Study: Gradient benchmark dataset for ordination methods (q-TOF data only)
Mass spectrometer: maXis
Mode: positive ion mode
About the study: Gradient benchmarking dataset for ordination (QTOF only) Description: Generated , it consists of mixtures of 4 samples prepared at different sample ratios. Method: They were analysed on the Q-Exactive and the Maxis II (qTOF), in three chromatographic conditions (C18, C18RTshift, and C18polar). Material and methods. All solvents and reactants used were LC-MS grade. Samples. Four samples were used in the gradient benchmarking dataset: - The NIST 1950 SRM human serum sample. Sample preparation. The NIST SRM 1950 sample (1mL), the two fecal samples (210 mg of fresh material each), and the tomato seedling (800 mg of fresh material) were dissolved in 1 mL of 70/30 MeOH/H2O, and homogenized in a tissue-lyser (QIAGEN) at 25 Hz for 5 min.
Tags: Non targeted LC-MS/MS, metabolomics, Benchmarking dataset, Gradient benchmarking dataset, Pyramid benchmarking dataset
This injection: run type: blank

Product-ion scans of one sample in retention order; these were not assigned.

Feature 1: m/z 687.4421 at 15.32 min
685.4350 100
687.4412 12

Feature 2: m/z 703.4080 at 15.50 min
671.3827 100
703.4101 71
672.3874 32
645.3653 23
497.2755 14
483.2281 11
228.1462 10
631.3162 9
685.4038 8
498.2891 8
673.3897 8
701.4321 7
689.4053 6
655.3539 6
646.3515 6
647.3512 6
353.0971 5
229.1533 4
632.3173 4
686.4002 4
643.3952 4
645.3128 4
669.3889 4
495.2677 3
690.4187 3
441.2232 3
137.0574 3
309.1288 3

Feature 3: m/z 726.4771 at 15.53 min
685.4344 100
686.4377 49
687.4430 10
552.3315 2
495.2620 2
496.2648 2
551.3268 2
608.3984 2
607.3910 2

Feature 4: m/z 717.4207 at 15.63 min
669.4052 100
702.4011 87
670.4111 57
703.4063 53
497.2792 21
687.4102 18
402.2897 17
704.4002 12
416.3089 11
481.2457 10
515.2507 10
671.4067 9
482.2605 8
498.2848 6
425.1850 6
497.2224 5
660.3525 5
655.3870 5
486.1986 4
592.3794 4
229.1504 4
495.2564 4
499.2718 4
441.1995 4
214.1296 4
715.4009 4
648.4403 4
715.5766 4

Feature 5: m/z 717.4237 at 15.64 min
669.4059 100
702.4044 90
670.4062 49
703.4013 35
497.2784 25
717.4223 16
402.2882 15
687.4166 14
671.4159 11
498.2816 10
704.4141 9
416.3062 8
228.1483 8
481.2514 7
403.2915 6
655.3890 5
688.4175 5
514.2491 4
613.3461 4
699.4039 4
515.2484 3
644.3527 3
647.4145 3
425.1834 3
630.3512 3
482.2517 3
417.3065 3
591.3622 3

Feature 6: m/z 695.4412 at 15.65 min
591.3583 100
535.3018 94
647.4223 65
479.2368 59
592.3646 51
536.3024 40
509.2471 25
453.1823 22
648.4197 22
480.2314 18
535.2476 15
423.1721 14
565.3047 11
593.3597 9
537.2999 9
435.1689 8
209.1122 7
649.4228 7
550.3142 7
238.1287 6
373.1490 6
566.3143 6
203.1419 6
424.1734 6
648.3597 6
403.1877 6
347.1461 6
455.1865 5

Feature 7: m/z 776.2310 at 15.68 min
355.0693 100
299.0604 57
359.0287 39
285.0099 32
371.1020 29
356.0695 29
223.0644 27
357.0657 21
429.0879 21
225.0430 15
281.0501 12
300.0650 12
297.0803 12
286.0115 11
341.0174 10
167.0562 9
430.0894 9
415.0336 9
373.0842 9
224.0617 9
360.0311 8
361.0264 8
149.0430 8
372.1062 7
267.0024 7
287.0114 6
445.1189 6
147.0649 6

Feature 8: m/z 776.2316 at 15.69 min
355.0708 100
299.0615 51
359.0289 43
356.0698 33
223.0630 30
371.0999 26
285.0099 26
429.0923 18
225.0431 16
357.0686 16
300.0633 14
360.0303 14
281.0510 11
286.0101 9
341.0182 9
372.1009 9
167.0543 9
297.0824 8
301.0580 8
361.0257 8
445.1205 8
430.0900 7
266.9996 6
149.0450 5
239.0926 5
373.0779 5
373.1039 5
415.0361 5

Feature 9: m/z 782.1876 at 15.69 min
782.1857 100
357.0679 12
358.0716 9
361.0253 8
356.0687 8
301.0598 6
299.0631 5
355.0716 5
223.0615 5
300.0628 4
225.0572 4
184.0743 4
359.0643 4
360.0335 4
359.0288 4
373.0960 4
224.0665 3
362.0234 3
285.0126 3
302.0565 3
149.0448 3
287.0114 2
372.1007 2
374.0957 2
226.0465 2
431.0937 2
286.0101 2
227.0350 2

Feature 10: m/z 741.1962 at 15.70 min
299.0625 100
359.0302 60
281.0521 49
300.0633 46
239.0952 42
167.0552 36
149.0443 36
225.0436 25
415.0408 24
355.0703 23
344.9792 21
301.0612 19
360.0321 18
221.0856 15
416.0434 14
341.0151 14
147.0671 12
361.0222 12
647.4222 11
417.0440 10
282.0528 10
503.1101 9
429.0895 9
168.0588 9
342.9988 8
285.0069 8
356.0723 7
639.3771 7

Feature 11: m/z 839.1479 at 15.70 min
781.1855 100
782.1903 70
783.1877 64
784.1790 18
785.1823 7
541.1179 4
781.0092 4
783.0753 3
467.1002 3

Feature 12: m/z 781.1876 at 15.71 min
781.1875 100
357.0688 17
355.0704 14
356.0706 11
299.0629 8
361.0264 7
223.0657 7
358.0670 7
301.0605 7
359.0303 7
300.0633 7
285.0085 5
287.0095 4
373.0963 4
225.0519 4
360.0295 4
371.1021 4
224.0658 3
431.0870 3
281.0489 3
362.0276 3
286.0125 2
372.0999 2
167.0542 2
430.0872 2
343.0170 2
429.0901 2
302.0630 2

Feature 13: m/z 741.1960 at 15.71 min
299.0616 100
359.0290 47
167.0553 39
239.0962 33
300.0629 28
225.0429 28
344.9766 24
355.0696 22
149.0443 21
360.0274 19
281.0510 19
415.0361 18
221.0838 14
301.0583 13
147.0659 12
285.0091 12
361.0266 12
341.0180 11
356.0669 11
240.0959 9
282.0508 9
345.9794 7
416.0411 7
429.0827 6
283.0488 5
417.0369 5
430.0911 5
207.0322 4

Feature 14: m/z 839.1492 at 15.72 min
781.1878 100
782.1904 64
783.1883 37
784.1887 15
542.1298 4
541.1153 3
785.1801 3
177.1371 2

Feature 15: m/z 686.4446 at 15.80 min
685.4344 100
686.4382 50
686.3192 1
685.5698 1
685.1815 1

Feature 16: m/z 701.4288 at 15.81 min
701.4304 100
671.3779 14
132.9865 5
209.0868 5
184.8917 5
253.1040 4
150.0600 4
181.0803 4

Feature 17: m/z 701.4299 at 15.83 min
701.4291 100
671.3821 1
699.5415 1
622.0374 1
237.1085 1
359.1567 1
699.4557 1
355.0811 1

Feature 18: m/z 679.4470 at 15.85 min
549.3129 100
605.3752 68
493.2480 60
495.2658 38
550.3160 29
551.3250 28
661.4374 27
606.3836 26
607.3948 17
494.2516 14
437.1932 13
662.4429 13
439.2023 12
119.0859 12
679.4488 11
496.2685 9
552.3231 9
663.4480 9
608.3912 8
549.1941 6
507.2617 5
363.1775 4
623.3807 4
308.1144 3
677.5249 3
451.2096 3
511.2487 3
440.1966 3

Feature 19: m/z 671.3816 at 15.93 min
671.3852 100
195.1087 4
266.9994 4
206.0879 4

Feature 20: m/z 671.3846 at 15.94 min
671.3829 100
315.1898 1
414.2998 1
239.0960 1
337.1638 1
669.4274 1

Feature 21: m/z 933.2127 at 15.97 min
931.2021 100
933.2004 86
225.0635 7
273.1096 7
219.0157 6
301.0719 5
239.1292 5

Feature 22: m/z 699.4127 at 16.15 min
699.4114 100
237.1121 7
193.0875 5
624.3730 4
519.3683 4

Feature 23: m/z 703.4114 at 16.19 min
701.4295 100
671.3828 87
672.3889 44
700.4211 38
703.4103 26
483.2285 16
685.4016 13
645.3649 10
673.4000 8
646.3616 6
648.3646 6
686.4035 6
484.2301 5
289.1012 5
115.9618 5
701.3506 5
217.0267 5
701.5581 4
309.1240 4
699.4120 4
700.5831 4
184.0722 4
218.9227 4

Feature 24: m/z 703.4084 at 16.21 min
671.3834 100
672.3838 42
701.4293 25
703.4086 18
645.3627 12
685.4005 10
673.3964 9
483.2276 9
686.3942 6
646.3729 5
700.4179 5
655.3557 4
497.2691 4
631.3295 4
647.3550 4
484.2276 3
656.3549 2
277.0613 2
439.2041 2
481.2408 2
628.3177 2
627.3622 2
613.3082 2
360.2459 1
228.1518 1
293.0914 1
672.2468 1
277.0895 1

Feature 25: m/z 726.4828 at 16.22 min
685.4348 100
686.4410 42
647.4200 15
687.4379 11
648.4279 10
591.3610 6
592.3536 4
688.4559 3
495.2607 2
535.2692 2
649.4234 2
551.3323 2
255.1212 2
496.2694 2
608.3910 2
552.2992 1
161.0956 1
687.5095 1
661.4313 1
664.4125 1
552.3380 1
536.2977 1
593.3744 1
162.9755 1
663.4088 1
282.1469 1
679.4294 1

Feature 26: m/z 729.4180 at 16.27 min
685.4351 100
686.4377 76
729.4240 43
687.4414 21
683.4099 7
687.3821 6
647.4224 5
648.4160 5
685.3555 5
684.4168 5
591.3625 5
688.4541 3
686.3398 3
211.0947 3
331.2002 3
536.2922 3
193.0896 3
237.1424 3
305.0882 3
592.3355 2
137.0565 2
642.1309 2
221.1199 2
727.6176 2
315.1928 2
683.3666 2
252.9664 2

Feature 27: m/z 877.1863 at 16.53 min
541.1198 100
542.1239 38
467.1012 37
543.1209 27
433.0766 26
359.0583 23
434.0718 15
468.1036 11
211.0179 10
616.1366 9
469.0937 8
360.0576 8
361.0505 7
435.0791 7
615.1450 7
617.1298 6
874.1848 5
233.1198 4
544.1227 4
544.1587 4
875.1792 3
285.0468 3
218.9321 3
137.0017 3
436.0837 3
873.1821 3
183.0456 3

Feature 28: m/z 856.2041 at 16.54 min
357.0686 100
856.2032 91
356.0704 60
355.0674 57
299.0645 45
301.0602 43
358.0679 40
285.0106 33
361.0264 30
359.0273 29
223.0641 27
373.0969 25
224.0635 25
371.1053 25
300.0614 22
287.0053 21
359.0728 21
430.0900 20
431.0894 20
429.0898 20
225.0433 17
360.0302 16
417.0276 14
372.0978 14
167.0547 11
286.0120 11
372.0760 10
298.0873 10

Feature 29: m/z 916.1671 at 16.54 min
856.2047 100
857.2063 69
855.2044 66
858.2119 43
859.2140 22
860.2016 13
542.1198 6
857.0850 5
855.1005 5
861.2408 5

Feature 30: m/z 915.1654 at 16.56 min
855.2063 100
857.2083 79
856.2086 76
858.2031 40
859.1943 21
541.1285 6
860.2083 5
542.0800 4
